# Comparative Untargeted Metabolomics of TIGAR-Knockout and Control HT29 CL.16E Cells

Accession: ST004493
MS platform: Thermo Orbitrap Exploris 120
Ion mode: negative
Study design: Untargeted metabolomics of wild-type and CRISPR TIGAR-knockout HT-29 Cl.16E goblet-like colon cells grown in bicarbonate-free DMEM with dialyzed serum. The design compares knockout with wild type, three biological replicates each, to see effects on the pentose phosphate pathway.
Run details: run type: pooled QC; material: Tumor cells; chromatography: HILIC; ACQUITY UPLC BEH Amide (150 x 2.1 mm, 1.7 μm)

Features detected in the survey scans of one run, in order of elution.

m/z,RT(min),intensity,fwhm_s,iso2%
298.9078,7.80,8.7e4,10,-
370.8719,7.80,5.0e5,21,-
261.0416,7.81,1.4e5,21,-
347.9128,7.81,9.7e4,8,-
315.4016,7.81,9.3e4,11,-
180.9915,7.81,3.4e5,19,-
334.9169,7.81,2.3e5,4,-
188.9502,7.81,1.2e5,7,-
295.9237,7.81,1.1e5,15,-
229.9659,7.81,8.0e4,10,-
369.8876,7.81,7.8e4,9,-
361.9068,7.82,3.5e5,16,-
255.9428,7.82,3.1e5,16,-
383.8884,7.82,2.4e5,15,-
361.8944,7.82,1.5e5,16,-
335.9295,7.82,1.5e5,7,-
342.9114,7.82,1.3e5,6,-
309.9512,7.82,1.0e5,15,-
236.9480,7.82,9.9e4,2,-
223.9320,7.82,8.7e4,14,-
363.8942,7.83,9.1e4,15,-
203.9865,7.83,8.8e4,11,-
324.9140,7.83,7.3e4,14,-
376.8653,7.84,4.5e5,21,-
262.9193,7.84,2.7e5,13,-
230.9471,7.84,2.4e5,14,-
323.8826,7.84,2.3e5,12,-
347.8571,7.84,1.1e5,9,-
244.9630,7.84,1.1e5,12,-
196.9475,7.84,9.0e4,15,-
157.9547,7.84,8.8e4,9,-
351.8890,7.84,4.1e5,11,-
360.8941,7.84,4.0e5,12,-
331.8934,7.84,3.1e5,12,-
200.9547,7.84,1.0e5,21,-
347.8747,7.85,2.5e5,3,-
385.3757,7.85,9.3e4,13,-
385.9021,7.85,9.2e4,9,-
174.9657,7.85,9.6e4,4,-
315.9008,7.85,7.3e4,3,-
